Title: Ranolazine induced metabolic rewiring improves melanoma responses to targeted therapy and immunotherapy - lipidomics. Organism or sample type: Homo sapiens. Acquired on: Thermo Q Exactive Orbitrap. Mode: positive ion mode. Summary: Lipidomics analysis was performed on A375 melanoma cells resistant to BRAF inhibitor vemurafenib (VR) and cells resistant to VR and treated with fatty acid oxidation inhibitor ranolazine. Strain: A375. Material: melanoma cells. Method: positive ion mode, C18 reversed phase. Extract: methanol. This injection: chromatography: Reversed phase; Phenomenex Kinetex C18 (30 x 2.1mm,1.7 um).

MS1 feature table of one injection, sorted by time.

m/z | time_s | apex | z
132.144 | 8 | 1.5e4 | -
308.186 | 9 | 1.5e4 | -
260.027 | 13 | 3.6e5 | -
338.051 | 13 | 3.0e5 | -
343.954 | 14 | 3.7e5 | -
401.913 | 14 | 3.4e5 | -
364.782 | 14 | 3.4e5 | -
132.102 | 14 | 3.3e5 | -
480.699 | 14 | 3.3e5 | -
366.826 | 14 | 2.8e5 | -
264.014 | 14 | 2.8e5 | -
150.014 | 14 | 2.7e5 | -
518.720 | 14 | 2.7e5 | -
287.993 | 15 | 3.6e5 | -
500.749 | 15 | 3.3e5 | -
225.035 | 16 | 3.5e5 | -
376.846 | 16 | 3.4e5 | -
318.887 | 16 | 3.2e5 | -
528.854 | 16 | 2.9e5 | -
230.938 | 16 | 2.9e5 | -
240.860 | 16 | 2.7e5 | -
353.266 | 16 | 2.3e5 | -
166.934 | 16 | 2.2e5 | -
265.112 | 16 | 2.1e5 | -
500.992 | 18 | 3.6e5 | -
446.833 | 18 | 3.6e5 | -
464.952 | 18 | 3.4e5 | -
410.939 | 18 | 3.3e5 | -
262.842 | 18 | 3.2e5 | -
424.851 | 18 | 3.1e5 | -
344.910 | 18 | 2.4e5 | -
396.884 | 19 | 3.6e5 | -
204.968 | 19 | 3.2e5 | -
196.878 | 19 | 3.1e5 | -
127.920 | 19 | 3.0e5 | -
358.822 | 19 | 2.9e5 | -
218.943 | 19 | 2.7e5 | -
288.860 | 19 | 2.6e5 | -
380.925 | 19 | 2.4e5 | -
367.999 | 19 | 2.1e5 | -
300.863 | 20 | 3.6e5 | -
441.086 | 20 | 3.3e5 | -
382.865 | 20 | 2.9e5 | -
145.050 | 20 | 2.7e5 | -
129.055 | 20 | 2.4e5 | -
235.097 | 21 | 3.7e5 | -
347.997 | 21 | 3.4e5 | -
219.102 | 21 | 2.6e5 | -
444.238 | 22 | 1.8e5 | -
331.076 | 22 | 1.4e5 | -
431.218 | 22 | 1.2e5 | -
309.095 | 22 | 1.1e5 | -
148.060 | 24 | 3.0e5 | -
344.985 | 24 | 1.7e5 | -
331.285 | 24 | 1.3e5 | -
529.985 | 24 | 1.3e5 | -
460.270 | 24 | 1.1e5 | -
344.059 | 24 | 1.1e5 | -
450.019 | 24 | 9.9e4 | -
317.115 | 24 | 9.9e4 | -
212.043 | 25 | 1.7e5 | -
262.982 | 25 | 1.4e5 | -
428.036 | 25 | 1.0e5 | -
285.206 | 25 | 9.6e4 | -
459.213 | 25 | 7.1e4 | -
185.077 | 26 | 1.6e5 | -
273.167 | 26 | 1.5e5 | -
267.121 | 26 | 6.3e4 | -
698.256 | 26 | 4.7e4 | -
302.144 | 27 | 1.8e5 | -
335.125 | 27 | 1.1e5 | -
261.110 | 27 | 9.0e4 | -
399.191 | 27 | 8.5e4 | -
159.042 | 27 | 8.0e4 | -
239.089 | 27 | 7.6e4 | -
604.326 | 27 | 7.0e4 | -
247.004 | 27 | 6.6e4 | -
371.242 | 27 | 6.2e4 | -
173.078 | 27 | 4.9e4 | -
508.990 | 27 | 4.7e4 | -
228.984 | 27 | 4.5e4 | -
322.077 | 27 | 3.8e4 | -
299.222 | 29 | 1.1e5 | -
295.152 | 29 | 7.8e4 | -
337.163 | 29 | 5.6e4 | -
249.110 | 29 | 5.6e4 | -
425.136 | 29 | 5.4e4 | -
559.034 | 29 | 5.2e4 | -
437.166 | 29 | 4.9e4 | -
299.158 | 29 | 4.9e4 | -
353.195 | 29 | 4.3e4 | -
348.071 | 29 | 4.2e4 | -
425.214 | 29 | 4.0e4 | -
625.238 | 29 | 3.8e4 | -
435.169 | 30 | 1.4e5 | -
624.423 | 30 | 1.3e5 | -
215.125 | 30 | 9.0e4 | -
377.116 | 30 | 7.4e4 | -
401.159 | 30 | 3.4e4 | -
195.147 | 31 | 4.8e4 | -
181.131 | 31 | 3.1e4 | -
283.116 | 31 | 2.5e4 | -
128.107 | 32 | 2.3e5 | -
170.094 | 32 | 3.8e4 | -
277.142 | 32 | 2.7e4 | -
255.123 | 32 | 2.6e4 | -
146.118 | 32 | 2.5e4 | -
263.126 | 34 | 2.2e4 | -
278.881 | 34 | 2.2e4 | -
508.004 | 35 | 1.4e5 | -
313.238 | 35 | 1.0e5 | -
188.176 | 35 | 5.8e4 | -
307.190 | 35 | 2.1e4 | -
272.259 | 36 | 2.9e4 | -
158.165 | 38 | 5.9e4 | -
369.867 | 38 | 3.7e4 | -
521.229 | 39 | 1.4e5 | 1
132.143 | 40 | 2.0e4 | -
489.827 | 40 | 1.6e4 | -
227.223 | 42 | 4.9e4 | -
398.841 | 42 | 2.4e4 | -
452.323 | 42 | 1.6e4 | -
391.849 | 42 | 1.5e4 | -
249.908 | 43 | 2.6e4 | -
347.885 | 43 | 2.3e4 | -
626.236 | 44 | 2.0e4 | -
642.376 | 45 | 2.7e4 | -
502.826 | 45 | 2.5e4 | -
200.023 | 45 | 2.2e4 | -
172.153 | 45 | 1.4e4 | -
388.255 | 45 | 1.4e4 | -
1006.354 | 47 | 5.9e4 | -
230.176 | 47 | 2.7e4 | -
201.063 | 48 | 1.5e4 | -
127.076 | 48 | 1.4e4 | -
309.207 | 49 | 2.7e4 | -
369.263 | 49 | 2.1e4 | -
348.312 | 49 | 1.6e4 | -
229.108 | 49 | 1.4e4 | -
628.196 | 49 | 1.4e4 | -
140.002 | 51 | 1.1e5 | -
199.002 | 51 | 5.1e4 | -
329.269 | 51 | 5.0e4 | -
328.257 | 51 | 2.8e4 | -
334.886 | 51 | 1.8e4 | -
278.181 | 51 | 1.7e4 | -
360.238 | 51 | 1.3e4 | -
165.051 | 52 | 1.1e5 | 1
221.118 | 52 | 7.5e4 | -
1032.369 | 52 | 4.5e4 | -
158.013 | 52 | 3.5e4 | -
356.077 | 52 | 2.7e4 | -
685.205 | 52 | 2.3e4 | -
700.255 | 52 | 1.7e4 | -
244.191 | 52 | 1.5e4 | -
181.029 | 53 | 1.5e5 | -
294.207 | 53 | 5.9e4 | -
199.999 | 53 | 3.7e4 | -
200.997 | 53 | 2.0e4 | -
203.107 | 53 | 1.8e4 | -
173.133 | 53 | 1.6e4 | -
272.186 | 53 | 1.4e4 | -
190.050 | 54 | 2.5e4 | -
223.206 | 54 | 1.6e4 | -
216.160 | 54 | 1.4e4 | -
345.264 | 56 | 1.9e4 | -
286.238 | 56 | 1.5e4 | -
304.300 | 57 | 6.5e4 | -
367.247 | 57 | 3.1e4 | -
211.144 | 57 | 1.9e4 | -
419.316 | 57 | 1.4e4 | -
447.181 | 58 | 2.3e5 | 1
464.208 | 58 | 1.1e5 | 1
534.287 | 58 | 4.7e4 | -
202.093 | 58 | 2.0e4 | -
136.022 | 58 | 1.5e4 | -
316.285 | 60 | 3.4e4 | -
145.097 | 60 | 2.8e4 | -
215.128 | 60 | 2.8e4 | -
133.102 | 60 | 1.5e4 | -
372.311 | 61 | 1.5e5 | 1
311.259 | 61 | 3.3e4 | -
185.083 | 61 | 1.6e4 | -
202.144 | 61 | 1.6e4 | -
276.145 | 61 | 1.4e4 | -
152.048 | 62 | 3.4e4 | -
254.248 | 62 | 3.4e4 | -
660.491 | 62 | 3.0e4 | -
139.988 | 62 | 2.2e4 | -
353.342 | 62 | 1.5e4 | -
245.139 | 62 | 1.4e4 | -
616.464 | 64 | 5.3e4 | -
241.086 | 64 | 4.3e4 | -
186.080 | 64 | 2.6e4 | -
186.149 | 64 | 2.6e4 | -
251.186 | 64 | 2.5e4 | -
142.035 | 64 | 2.3e4 | -
309.228 | 64 | 2.0e4 | -
335.221 | 64 | 1.7e4 | -
270.251 | 64 | 1.6e4 | -
219.175 | 64 | 1.4e4 | -
278.160 | 64 | 1.3e4 | -
572.438 | 65 | 6.7e4 | -
371.328 | 65 | 2.8e4 | -
212.165 | 65 | 1.6e4 | -
225.222 | 65 | 1.5e4 | -
528.412 | 66 | 7.7e4 | -
176.140 | 66 | 3.1e4 | -
699.257 | 66 | 2.7e4 | -
388.254 | 66 | 2.3e4 | -
230.139 | 66 | 1.5e4 | -
468.310 | 67 | 1.1e5 | 1
484.385 | 67 | 9.2e4 | -
228.196 | 67 | 1.8e4 | -
160.134 | 67 | 1.7e4 | -
229.108 | 67 | 1.6e4 | -
316.176 | 67 | 1.6e4 | -
440.359 | 69 | 1.0e5 | -
398.327 | 69 | 4.5e4 | -
500.277 | 69 | 3.5e4 | -
532.385 | 69 | 3.0e4 | -
240.233 | 69 | 2.4e4 | -
341.269 | 69 | 2.2e4 | -
231.252 | 69 | 2.0e4 | -
501.283 | 69 | 1.9e4 | -
192.139 | 69 | 1.8e4 | -
559.361 | 69 | 1.7e4 | -
396.333 | 70 | 7.9e4 | -
280.264 | 70 | 6.0e4 | -
495.329 | 70 | 4.0e4 | -
298.275 | 70 | 3.8e4 | -
488.359 | 70 | 2.9e4 | -
315.192 | 70 | 2.0e4 | -
419.263 | 70 | 1.8e4 | -
184.082 | 71 | 1.8e5 | -
200.060 | 71 | 1.7e5 | -
335.280 | 71 | 4.7e4 | -
244.140 | 71 | 4.2e4 | -
444.333 | 71 | 3.5e4 | -
177.044 | 71 | 2.5e4 | -
161.066 | 71 | 2.1e4 | -
202.181 | 71 | 2.0e4 | -
152.071 | 71 | 1.9e4 | -
272.150 | 71 | 1.7e4 | -
154.142 | 71 | 1.7e4 | -
492.281 | 71 | 1.5e4 | -
345.185 | 73 | 1.1e5 | 1
524.300 | 73 | 9.4e4 | -
452.278 | 73 | 5.6e4 | -
380.257 | 73 | 4.5e4 | -
452.313 | 73 | 4.1e4 | -
381.263 | 73 | 1.9e4 | -
494.325 | 74 | 1.3e5 | -
297.205 | 74 | 6.6e4 | -
257.212 | 74 | 6.3e4 | -
268.264 | 75 | 4.7e4 | -
554.177 | 75 | 2.1e4 | -
599.321 | 75 | 2.1e4 | -
446.312 | 75 | 2.0e4 | -
366.264 | 75 | 1.8e4 | -
210.121 | 75 | 1.7e4 | -
327.254 | 77 | 1.6e5 | -
159.033 | 77 | 3.5e4 | -
766.532 | 77 | 3.3e4 | -
152.107 | 77 | 3.0e4 | -
225.222 | 77 | 2.5e4 | -
299.186 | 77 | 2.1e4 | -
210.149 | 77 | 2.1e4 | -
217.196 | 77 | 2.0e4 | -
136.112 | 77 | 2.0e4 | -
520.341 | 78 | 6.3e4 | -
678.480 | 78 | 4.2e4 | -
271.227 | 78 | 4.1e4 | -
235.206 | 78 | 3.6e4 | -
722.506 | 78 | 3.4e4 | -
327.009 | 78 | 2.7e4 | -
210.085 | 78 | 2.6e4 | -
132.134 | 78 | 2.4e4 | -
475.266 | 78 | 2.1e4 | -
274.274 | 78 | 2.0e4 | -
188.128 | 78 | 1.9e4 | -
453.282 | 78 | 1.9e4 | -
158.049 | 78 | 1.7e4 | -
313.144 | 79 | 1.1e5 | 1
390.268 | 79 | 9.2e4 | -
187.144 | 79 | 6.9e4 | -
634.454 | 79 | 4.2e4 | -
326.233 | 79 | 3.0e4 | -
526.294 | 80 | 1.6e5 | 1
288.254 | 80 | 7.9e4 | -
399.250 | 80 | 4.3e4 | -
590.428 | 80 | 3.3e4 | -
249.185 | 80 | 2.5e4 | -
479.319 | 80 | 2.1e4 | -
332.171 | 80 | 2.0e4 | -
236.165 | 80 | 2.0e4 | -
358.222 | 80 | 1.7e4 | -
502.294 | 82 | 2.8e5 | 1
466.330 | 82 | 2.3e5 | 1
332.332 | 82 | 1.5e5 | 1
318.301 | 82 | 1.2e5 | -
267.172 | 82 | 4.3e4 | -
546.401 | 82 | 3.8e4 | -
219.138 | 82 | 3.3e4 | -
206.090 | 82 | 2.8e4 | -
192.074 | 82 | 2.4e4 | -
413.266 | 82 | 2.1e4 | -
270.251 | 82 | 1.9e4 | -
164.107 | 82 | 1.9e4 | -
420.296 | 82 | 1.9e4 | -
277.144 | 82 | 1.8e4 | -
447.307 | 82 | 1.6e4 | -
395.278 | 83 | 2.8e5 | 1
431.349 | 83 | 2.5e5 | 1
357.301 | 83 | 2.3e5 | 1
339.290 | 83 | 1.6e5 | 1
265.253 | 83 | 1.1e5 | -
411.251 | 83 | 4.9e4 | -
375.311 | 83 | 3.9e4 | -
253.253 | 83 | 3.4e4 | -
247.242 | 83 | 2.8e4 | -
177.091 | 83 | 2.0e4 | -
246.170 | 83 | 2.0e4 | -
132.143 | 83 | 1.8e4 | -
390.322 | 84 | 3.3e5 | 1
230.248 | 84 | 1.2e5 | -
281.248 | 84 | 8.8e4 | -
397.294 | 84 | 5.8e4 | -
688.522 | 84 | 5.4e4 | -
732.548 | 84 | 3.6e4 | -
311.222 | 84 | 2.5e4 | -
245.227 | 84 | 2.5e4 | -
458.348 | 84 | 2.4e4 | -
300.262 | 84 | 2.2e4 | -
369.190 | 84 | 2.0e4 | -
133.102 | 84 | 1.9e4 | -
242.139 | 84 | 1.8e4 | -
189.164 | 84 | 1.7e4 | -
343.212 | 84 | 1.7e4 | -
400.343 | 86 | 3.5e5 | 1
528.309 | 86 | 1.4e5 | 1
403.233 | 86 | 7.3e4 | -
644.495 | 86 | 6.9e4 | -
298.347 | 86 | 3.9e4 | -
184.134 | 86 | 2.6e4 | -
322.272 | 87 | 8.1e4 | -
600.469 | 87 | 7.7e4 | -
491.361 | 87 | 6.9e4 | -
599.316 | 88 | 1.0e5 | -
217.107 | 88 | 8.6e4 | -
556.442 | 88 | 8.5e4 | 1
281.296 | 88 | 5.1e4 | -
308.186 | 88 | 2.4e4 | -
321.279 | 88 | 2.3e4 | -
526.315 | 90 | 2.8e5 | 1
315.175 | 90 | 2.8e5 | 1
583.325 | 90 | 1.7e5 | -
512.416 | 90 | 1.1e5 | -
518.321 | 90 | 9.0e4 | -
601.337 | 90 | 8.8e4 | -
265.217 | 90 | 3.3e4 | -
342.309 | 90 | 3.0e4 | -
432.260 | 90 | 2.5e4 | -
408.324 | 91 | 1.3e5 | -
468.391 | 91 | 1.0e5 | -
203.113 | 91 | 6.7e4 | -
263.237 | 91 | 6.6e4 | -
267.232 | 91 | 3.6e4 | -
341.269 | 91 | 3.4e4 | -
260.118 | 91 | 2.8e4 | -
369.125 | 91 | 2.2e4 | -
210.113 | 91 | 2.1e4 | -
302.306 | 92 | 2.5e5 | -
219.091 | 92 | 5.1e4 | -
284.295 | 92 | 4.0e4 | -
392.288 | 92 | 3.8e4 | -
402.359 | 93 | 1.6e5 | 1
313.238 | 93 | 1.2e5 | -
424.364 | 93 | 7.3e4 | -
258.280 | 93 | 4.8e4 | -
746.563 | 93 | 4.4e4 | -
212.129 | 93 | 3.2e4 | -
209.190 | 93 | 2.2e4 | -
193.159 | 93 | 2.2e4 | -
299.222 | 95 | 2.5e5 | -
326.379 | 95 | 9.0e4 | -
658.511 | 95 | 8.2e4 | -
702.537 | 95 | 6.1e4 | -
544.338 | 95 | 3.6e4 | -
327.217 | 95 | 3.6e4 | -
380.338 | 95 | 3.4e4 | -
173.118 | 95 | 3.2e4 | -
363.311 | 95 | 3.0e4 | -
205.123 | 95 | 2.8e4 | -
173.082 | 95 | 2.3e4 | -
147.117 | 95 | 2.3e4 | -
369.228 | 95 | 2.3e4 | -
283.227 | 95 | 2.2e4 | -
480.346 | 96 | 3.3e5 | 1
434.340 | 96 | 3.2e5 | 1
